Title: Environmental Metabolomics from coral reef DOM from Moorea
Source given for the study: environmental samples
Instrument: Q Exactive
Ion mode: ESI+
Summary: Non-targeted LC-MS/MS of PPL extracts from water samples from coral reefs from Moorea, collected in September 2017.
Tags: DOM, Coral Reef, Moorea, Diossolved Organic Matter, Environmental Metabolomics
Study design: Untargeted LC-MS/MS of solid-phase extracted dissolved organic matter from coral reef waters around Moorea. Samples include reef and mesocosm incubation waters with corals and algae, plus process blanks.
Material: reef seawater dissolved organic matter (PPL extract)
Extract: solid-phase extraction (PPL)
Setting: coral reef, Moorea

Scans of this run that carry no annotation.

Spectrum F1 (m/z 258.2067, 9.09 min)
81.0702=859
83.0858=643
93.0700=350
95.0857=710
97.1013=507
107.0857=757
121.1014=625
163.1484=2150
173.1328=839
180.1750=2279
181.1590=1018
198.1855=422
208.1699=737
226.1806=10000

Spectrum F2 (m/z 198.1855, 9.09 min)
81.0702=2404
83.0859=6953
86.0603=1052
93.0702=1312
95.0857=2029
97.0650=2029
97.1014=5083
100.0759=2240
107.0857=2888
109.1014=1271
111.0807=2147
114.0917=2120
121.1014=2510
123.1171=886
125.0965=1472
128.1073=1265
135.1169=1082
139.1482=719
156.1753=843
163.1485=8779
181.1591=5547
198.1857=10000

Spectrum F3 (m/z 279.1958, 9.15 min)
119.0858=388
131.0858=483
145.1015=2435
159.1172=2223
163.1120=391
173.1329=321
191.1070=1603
201.1641=2563
205.1229=903
205.1591=1718
219.1748=735
247.1697=10000
279.1954=1373

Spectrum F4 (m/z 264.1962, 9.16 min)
79.0546=2539
81.0702=590
91.0544=1152
93.0701=1202
95.0856=310
105.0701=2167
107.0858=4812
116.1072=391
119.0858=2688
121.1014=612
131.0858=3066
142.0866=441
145.1015=1517
147.1172=10000
149.0964=1398
165.1277=842
170.1179=3413
173.0965=754
191.1069=429
246.1857=2318
264.1972=816

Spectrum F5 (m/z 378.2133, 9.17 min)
111.0443=2412
115.0756=799
129.0548=563
143.0706=1025
161.0813=410
201.1125=10000

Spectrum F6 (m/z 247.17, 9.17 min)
93.0701=1410
105.0701=1692
107.0494=1254
119.0858=2020
131.0858=2705
132.0893=956
133.1016=1061
145.1015=6509
147.1171=2793
148.1204=4163
149.0601=1772
159.1173=5366
163.1122=1119
173.0968=1293
173.1330=1543
187.1122=2566
191.1072=3237
201.1641=4854
205.1229=1906
219.1749=1890
229.1232=1449
247.1698=10000

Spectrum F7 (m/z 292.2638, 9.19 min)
135.0807=509
149.0964=784
163.1121=7329
177.1277=742
191.1434=1628
247.2061=10000
292.2647=6592

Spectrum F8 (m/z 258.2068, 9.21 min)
81.0702=813
83.0858=665
93.0701=341
95.0857=746
97.1014=574
107.0857=734
121.1014=580
163.1484=1989
173.1328=838
180.1750=2144
181.1590=893
198.1855=377
208.1696=502
226.1807=10000

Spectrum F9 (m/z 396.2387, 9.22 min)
77.0059=9896
81.0701=7667
94.0323=8694
107.0857=5946
119.0856=5495
121.0650=7548
135.0805=5625
161.0967=5122
163.0756=5931
203.1072=10000
221.1173=6236
231.1020=5264
235.1328=7589
249.1124=5583
269.1548=5568
283.1705=5946
301.1815=5759
311.1646=5982
329.1761=8787
347.1874=8476
361.2016=7615
379.2150=5168

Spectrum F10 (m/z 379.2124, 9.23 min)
81.0703=9296
85.0287=9894
93.0701=9683
95.0859=7014
105.0700=6968
107.0857=8394
109.0650=6088
109.1013=8113
119.0858=8169
121.1012=6665
133.1014=6979
145.1016=8021
157.1018=7796
159.1174=8782
161.0965=7507
171.1177=6137
283.1696=6447
287.1639=6496
301.1801=8387
329.1753=6528
347.1861=6708
379.2131=10000

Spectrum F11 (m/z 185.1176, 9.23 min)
79.0546=2107
81.0702=1487
83.0494=385
83.0858=4131
93.0701=1092
97.1014=10000
107.0857=3574
111.0806=383
125.0963=5181
135.0807=938

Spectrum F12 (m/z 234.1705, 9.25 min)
83.0858=631
97.1014=2668
107.0857=1284
125.0963=5195
135.0806=1484
153.0912=1550
157.1226=671
185.1175=537
203.1281=10000
217.1441=573

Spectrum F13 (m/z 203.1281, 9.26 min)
79.0546=721
81.0702=652
83.0858=2036
93.0701=687
97.1014=7832
107.0858=2915
125.0964=10000
135.0807=1974
153.0913=1509
157.1226=659
171.1021=406
189.1124=339
203.1279=2808

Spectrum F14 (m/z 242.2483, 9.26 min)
86.0603=1501
87.0681=1168
95.0855=152
102.0916=275
109.1016=113
130.1594=247
192.1835=130
198.2214=112
227.2249=3550
242.2484=10000

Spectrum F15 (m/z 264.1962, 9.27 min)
79.0546=5044
81.0701=880
91.0544=1422
93.0701=1528
95.0857=530
105.0701=2391
107.0858=6460
109.0651=598
116.1075=469
119.0859=2032
121.1015=804
131.0858=4045
142.0867=823
145.1015=1799
147.1171=10000
149.0965=1761
165.1279=1320
170.1179=4819
173.0967=928
191.1069=501
246.1856=1775
264.1974=1232

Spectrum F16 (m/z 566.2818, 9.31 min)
87.0443=2421
101.0599=1087
119.0705=1103
155.0706=10000
173.0813=1967
187.0966=433
205.1075=1068
241.1073=1176
259.1180=2008
291.1442=1383
345.1550=682
377.1811=653

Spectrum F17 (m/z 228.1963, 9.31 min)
79.0543=679
81.0700=3879
83.0856=2629
91.0541=609
93.0699=1247
95.0854=10000
97.0647=813
97.1011=2505
105.0698=731
107.0854=744
109.1011=6064
111.0803=880
119.0854=1729
123.1166=724
133.1010=1941
137.0959=686
147.1167=989
149.1324=577
151.1480=779
175.1480=4761
193.1585=1849
228.1956=676

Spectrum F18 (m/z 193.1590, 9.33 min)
79.0546=914
81.0702=2869
91.0544=1406
93.0701=2134
95.0857=4402
97.0650=718
105.0701=1782
107.0857=1868
109.1014=2515
111.0806=725
119.0495=526
119.0858=3469
120.0527=821
121.1014=1187
123.0806=533
133.1014=3889
135.1170=1259
137.0963=559
147.1172=1971
149.1329=1919
175.1485=9385
193.1589=10000

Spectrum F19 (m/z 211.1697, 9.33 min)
79.0546=1051
81.0702=4998
83.0858=3423
91.0544=1432
93.0701=2375
95.0857=10000
97.0650=1517
97.1014=2632
105.0701=1580
107.0857=1543
109.1014=5811
111.0806=1078
119.0858=3328
133.1014=3518
135.1170=1044
137.0964=1195
147.1171=1597
149.1328=1234
151.1485=1442
175.1485=6968
193.1591=2659
211.1695=1696

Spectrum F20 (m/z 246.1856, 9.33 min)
91.0544=412
105.0701=1128
116.1072=496
119.0858=1087
131.0858=3284
137.0964=453
145.1015=1274
147.1171=10000
165.0914=1127
173.0964=553
246.1858=4277

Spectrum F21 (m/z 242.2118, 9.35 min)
81.0702=1729
83.0858=1081
86.0602=723
87.0681=531
91.0545=426
93.0701=847
95.0857=2651
97.0651=482
97.1014=486
105.0702=511
107.0857=618
109.1014=1757
111.0808=403
119.0858=717
133.1014=1006
147.1172=753
175.1485=1586
193.1590=451
210.1857=3120
225.1854=883
227.2249=1456
242.2121=10000

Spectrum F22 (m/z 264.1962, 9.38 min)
79.0545=7690
81.0701=912
91.0543=1769
93.0700=1544
105.0700=2913
107.0857=7432
109.0649=381
116.1071=436
119.0857=2108
121.1013=788
131.0857=4124
142.0864=411
145.1014=2083
147.1170=10000
149.0963=1902
158.1178=340
165.1277=873
170.1178=7134
173.0963=751
192.1385=358
246.1855=1191
264.1960=927

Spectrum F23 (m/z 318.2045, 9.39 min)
113.0599=10000
245.1150=489
287.1488=541
288.1944=573
300.2677=313

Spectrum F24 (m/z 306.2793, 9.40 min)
85.1014=1755
95.0857=65
115.0392=147
125.0964=77
127.1484=222
135.0806=576
149.0965=58
157.1225=63
163.1119=138
177.1279=173
180.1386=1345
247.2059=66
261.2216=528
306.2792=10000

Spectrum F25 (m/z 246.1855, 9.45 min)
91.0544=305
105.0701=1099
119.0857=949
131.0858=2233
145.1015=881
147.1171=10000
173.0964=580
246.1856=3867

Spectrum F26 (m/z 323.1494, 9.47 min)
171.0806=1194
189.0912=1771
195.1018=1335
197.0811=2845
199.0757=4192
203.1068=1789
211.0604=2606
213.0914=1091
217.0864=6740
221.0815=1310
227.0708=2799
231.1020=10000
235.0968=2312
241.0864=1144
245.1175=1595
247.0967=1210
249.1124=2050
259.0968=5411
263.1279=4493
273.1123=1630
291.1230=9256
323.1494=1131

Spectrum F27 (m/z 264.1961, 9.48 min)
79.0545=3357
81.0701=623
91.0544=1147
93.0700=1216
105.0701=2170
107.0492=328
107.0857=5181
109.0650=387
116.1072=405
119.0857=1892
121.1013=628
131.0858=3372
142.0866=692
145.1015=1709
147.1171=10000
149.0964=2198
165.1277=1102
170.1179=3552
173.0965=754
191.1070=605
246.1856=2861
264.1971=995

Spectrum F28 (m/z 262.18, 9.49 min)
91.0544=2458
105.0701=748
107.0493=470
117.0701=536
119.0858=6045
129.0701=1112
142.0866=956
143.0859=2883
145.1015=1787
147.0807=10000
163.1121=560
189.0914=432
244.1699=623
262.1819=379

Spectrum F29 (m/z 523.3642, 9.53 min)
79.0546=2876
81.0703=9180
91.0545=2285
93.0701=3811
95.0494=2598
95.0858=4761
105.0701=3096
107.0858=3318
109.1015=6499
119.0858=3662
121.1014=2666
123.0807=3018
123.1171=10000
131.0858=2421
133.1015=2927
135.1169=2070
141.1276=3928
145.1014=2622
147.1171=2874
159.1169=2103
183.1020=2216
245.1544=4167

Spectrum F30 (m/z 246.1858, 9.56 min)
91.0545=346
105.0701=1039
116.1073=324
119.0858=912
131.0858=2316
145.1016=970
147.1172=10000
173.0965=596
246.1857=4568

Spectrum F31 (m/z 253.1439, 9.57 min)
95.0493=525
133.1014=394
137.0600=2427
161.0964=302
165.0551=1013
179.1071=10000
189.0914=314
193.1228=887
221.1180=2214
253.1428=1199

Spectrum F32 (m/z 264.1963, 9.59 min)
79.0546=4160
81.0702=733
91.0545=1426
93.0701=1486
105.0702=2428
107.0858=5801
109.0650=445
116.1075=335
119.0858=1766
121.1015=677
131.0859=3472
142.0867=749
145.1016=1901
147.1172=10000
149.0965=1771
163.1124=383
165.1279=1259
170.1180=4023
173.0964=714
191.1070=521
246.1857=2118
264.1973=1278

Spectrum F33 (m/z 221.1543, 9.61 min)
85.0287=232
95.0857=202
105.0702=483
107.0858=278
119.0858=673
121.1015=319
133.1015=1058
145.1015=298
147.0807=265
147.1172=849
151.0757=575
161.0967=416
161.1329=2593
163.1122=256
165.0914=277
175.1486=248
179.1434=341
185.1330=233
189.0914=364
189.1278=493
203.1437=280
221.1542=10000

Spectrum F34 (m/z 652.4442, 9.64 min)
81.0702=338
84.0811=1300
87.0443=2346
101.0600=802
119.0706=571
123.1171=464
130.0866=5537
155.0707=10000
173.0814=1539
187.0970=379
205.1074=611
241.1076=1202
259.1181=1542
291.1441=538
345.1554=830
377.1817=434
634.4335=1043

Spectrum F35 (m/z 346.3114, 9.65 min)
83.0859=127
91.0545=148
95.0857=116
100.1122=224
114.0918=108
114.1280=2852
135.0807=453
135.1172=107
163.1121=179
233.1906=3530
234.1857=293
247.2062=291
314.2119=138
328.3001=129
346.3109=10000

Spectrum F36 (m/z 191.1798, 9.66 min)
79.0546=563
83.0859=1622
91.0544=1289
93.0701=2452
95.0857=498
105.0702=1015
107.0858=4885
109.1015=417
119.0858=2864
120.0937=561
121.1015=3264
133.1015=764
135.1171=10000
149.1329=1165
191.1798=2100

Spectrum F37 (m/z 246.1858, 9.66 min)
91.0544=397
105.0701=1083
116.1072=743
119.0858=1407
131.0858=3357
145.1015=2023
147.1171=10000
173.0965=606
246.1857=4670

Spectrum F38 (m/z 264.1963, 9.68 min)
79.0546=5186
81.0702=604
91.0544=1262
93.0701=760
105.0702=2174
107.0858=5352
116.1073=528
119.0858=1912
121.1014=484
131.0858=3755
142.0866=402
145.1015=2014
147.1172=10000
149.0964=1306
165.1278=945
170.1180=7407
173.0965=710
192.1386=377
246.1857=1830
264.1963=1273

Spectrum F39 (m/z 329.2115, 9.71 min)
79.0545=2336
81.0701=2688
91.0544=2084
93.0700=2231
95.0857=3745
105.0700=2529
107.0857=2363
129.0700=2203
131.0857=1941
143.0858=2380
145.0650=2771
145.1014=2209
157.0652=1814
157.1014=1892
171.0807=2683
185.0964=2150
195.1172=2198
201.1277=2446
213.1277=10000
279.1745=2966
297.1850=7744
329.2104=1887

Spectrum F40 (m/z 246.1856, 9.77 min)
91.0544=390
105.0701=1135
116.1072=450
119.0858=1047
131.0858=2844
145.1014=1168
147.1171=10000
173.0964=605
246.1856=3987

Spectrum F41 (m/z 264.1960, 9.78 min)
79.0545=6172
81.0701=1167
91.0543=1804
93.0700=3582
105.0700=3228
107.0493=1063
107.0856=8096
109.0649=1814
119.0857=2554
121.1013=1321
131.0857=4446
142.0865=4692
145.1014=2371
147.1170=10000
149.0963=4248
163.1119=1038
165.1277=3931
170.1178=4709
173.0963=1023
191.1069=1138
246.1855=1484
264.1965=4062

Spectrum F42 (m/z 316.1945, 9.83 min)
85.1014=933
88.0759=5446
106.0865=10000
127.0579=398
135.1170=317
157.1050=335
169.1049=4287
186.1316=1207
215.1106=3563
232.1370=1459
255.2318=377
270.1895=394
298.3105=513

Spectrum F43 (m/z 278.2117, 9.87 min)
79.0546=3271
81.0702=887
85.0651=914
88.1123=1147
91.0544=2581
93.0701=1038
95.0857=521
105.0701=3926
107.0858=4165
111.0806=593
119.0858=2715
123.0807=740
131.0858=3037
145.1015=1812
147.1171=10000
149.0964=663
173.0966=650
179.1435=1263
184.1336=1732
246.1856=676
260.2012=1326
278.2126=660

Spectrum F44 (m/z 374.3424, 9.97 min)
83.0857=78
85.1013=1160
114.1279=1096
126.1278=196
127.1482=124
135.0806=262
166.1229=221
191.1431=79
248.2010=171
261.2215=197
292.2633=164
374.3420=10000

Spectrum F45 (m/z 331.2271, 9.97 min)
81.0701=1386
105.0700=1232
117.0699=1159
131.0857=1229
133.0650=1616
145.0650=2068
147.0807=1279
155.0858=1057
159.0807=5229
169.1014=1246
183.1170=1265
191.1433=1204
197.0963=1033
197.1328=1071
203.1434=2274
211.1122=1815
215.1435=10000
253.1956=1154
263.1797=1113
281.1900=4986
299.2006=8819
331.2271=2548

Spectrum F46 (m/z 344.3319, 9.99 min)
81.0701=492
95.0856=323
111.0442=991
121.1013=302
135.1169=462
137.0599=6528
147.1170=464
149.0963=334
161.0963=487
175.1121=410
203.1798=894
213.1642=388
231.1747=1394
249.1852=1281
277.1800=10000
295.1904=2983
309.2061=523
344.3315=9487

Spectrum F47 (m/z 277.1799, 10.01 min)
81.0710=1245
89.0599=977
95.0857=615
107.0856=664
109.0650=742
111.0443=1187
121.1014=685
133.1014=677
137.0600=10000
147.0443=6069
147.1171=1007
161.0964=887
165.0550=7583
175.1122=748
189.0740=949
203.0879=848
203.1058=1802
203.1797=724
221.1178=3762
231.1749=886
245.1543=624
259.1664=627

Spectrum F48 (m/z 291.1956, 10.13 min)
233.1542=353
249.1853=10000
291.1948=4280

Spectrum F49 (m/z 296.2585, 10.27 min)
79.0545=1046
81.0702=6206
83.0858=1389
93.0700=1964
95.0856=3755
107.0857=1512
109.1014=2355
121.1014=4785
123.0806=1152
123.1170=2988
135.1170=1853
139.1120=1545
141.1276=10000
153.1277=1338
156.1386=918
169.1590=952
183.1383=4500
233.2266=951
243.2111=1759
251.2372=1309
261.2215=3254
279.2319=6294

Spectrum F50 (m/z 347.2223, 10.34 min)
81.0701=1976
95.0856=1383
99.0805=2196
105.0701=1245
109.0649=1682
119.0856=1208
133.0650=1530
157.1013=1431
171.1170=1392
181.1014=1640
199.1122=3614
201.1277=2883
205.1224=1492
217.1229=5192
219.1384=1207
231.1385=3138
255.1757=1268
269.1902=2995
279.1744=2795
297.1850=10000
315.1956=9680
347.2216=3356

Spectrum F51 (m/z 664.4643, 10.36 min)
86.0969=496
87.0443=2222
89.0599=10000
93.0702=575
119.0860=504
121.0651=2273
131.0706=993
133.0862=8110
147.0808=1694
149.0964=620
165.0914=1747
175.0969=602
177.1128=2401
184.0738=5259
191.1069=597
209.1179=798
233.1905=3113
270.3159=5820
277.2165=4741
321.2425=817
647.4373=1464
664.4634=991

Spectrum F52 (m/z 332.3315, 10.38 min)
91.0543=3845
240.2689=2357
332.3313=10000

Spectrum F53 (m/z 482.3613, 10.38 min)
86.0966=999
104.1071=10000
125.0000=628
184.0736=1368
482.3605=1982

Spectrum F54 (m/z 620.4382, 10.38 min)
81.0702=885
87.0443=1848
89.0599=10000
93.0700=835
95.0856=1091
107.0856=921
109.1014=752
119.0858=1053
121.0650=2947
131.0708=991
133.0862=7344
147.0808=1956
165.0917=1987
177.1125=1843
233.1906=2642
270.3160=7407
277.2168=4893
321.2433=991
447.3467=917
491.2869=1128
603.4124=1696
620.4346=748

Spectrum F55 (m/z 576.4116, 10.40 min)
87.0443=995
89.0600=6289
93.0700=902
95.0858=875
107.0857=712
117.0549=702
119.0857=916
121.0651=2905
133.0861=5156
147.0803=1229
149.0963=775
159.1176=660
165.0912=1565
177.1125=1545
209.1182=716
233.1902=2605
270.3159=10000
271.3201=946
277.2167=3474
447.2584=1045
447.3480=840
559.3856=1635

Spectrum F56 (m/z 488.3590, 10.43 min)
81.0702=2695
85.0648=1427
89.0600=10000
91.0542=1462
93.0701=2390
95.0857=2289
105.0701=1553
107.0857=1920
109.1014=1995
119.0858=1730
121.0651=6450
121.1014=1649
133.0862=5967
133.1009=1550
137.0964=1722
147.0807=2437
165.0915=4407
209.1173=1666
233.1909=2722
277.2164=3772
359.2075=6460
471.3335=3230

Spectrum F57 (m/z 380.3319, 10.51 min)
111.0078=93
129.0184=2915
130.0218=1456
131.0228=1390
139.0028=107
157.0135=163
158.0168=119
159.0179=134
185.0812=1191
186.0845=1187
187.0862=1329
259.1540=101
260.1577=158
261.1597=368
380.3318=10000

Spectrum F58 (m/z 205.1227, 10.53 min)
91.0544=942
121.0650=1752
131.0494=413
132.0572=1013
133.0650=315
135.0806=655
144.0572=1433
145.0651=863
146.0729=280
147.0807=2664
148.0520=461
149.0237=540
149.0600=1284
158.0730=2111
159.0808=3621
161.0964=820
162.0677=367
163.0756=2391
172.0886=2452
175.1120=497
187.1120=1888
205.1227=10000

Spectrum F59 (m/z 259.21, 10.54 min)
129.0185=10000
185.0812=1080
259.2093=1185

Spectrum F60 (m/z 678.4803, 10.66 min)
85.1014=1647
87.0443=1766
89.0600=10000
93.0700=490
119.0856=622
121.0650=2263
131.0705=652
133.0862=6265
135.0808=1088
147.0805=1520
149.0966=1626
163.1123=885
165.0913=1290
177.1126=1895
177.1278=451
247.2059=1290
291.2322=2893
370.3476=878
382.3470=1503
394.3460=790
447.3481=493
661.4498=457

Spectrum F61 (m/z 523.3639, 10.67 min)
81.0702=8828
91.0543=1958
93.0701=2585
95.0493=2517
95.0857=3733
105.0701=2422
107.0858=3530
109.1014=3252
117.0701=2181
119.0858=3674
121.1014=3318
123.0807=2778
123.1171=10000
131.0858=2722
133.1014=2820
135.1170=2023
141.1277=4116
145.1015=2659
147.1172=3882
149.1328=2163
163.0757=2379
239.1279=2019

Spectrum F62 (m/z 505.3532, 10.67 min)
79.0545=1620
81.0702=7651
93.0701=2874
95.0494=1365
95.0857=4146
97.1014=1818
105.0700=2297
107.0857=2490
109.1013=2561
119.0859=3003
121.1013=2683
123.0807=5063
123.1171=10000
131.0857=1659
133.1015=2339
135.1171=1588
137.0962=1285
141.1277=3591
145.1015=2266
147.1171=2507
159.1171=1360
173.1329=1287

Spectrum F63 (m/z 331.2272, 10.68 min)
81.0702=3023
93.0701=1728
95.0857=4028
105.0701=2763
107.0857=2009
109.1014=2405
119.0857=2340
121.1015=2137
131.0858=1861
133.0652=2649
133.1014=2370
145.1012=1716
157.1018=1742
159.0809=1657
159.1173=1884
161.1327=1865
169.1013=1856
183.1170=1729
203.1438=1847
215.1441=3284
281.1892=2622
299.2003=10000
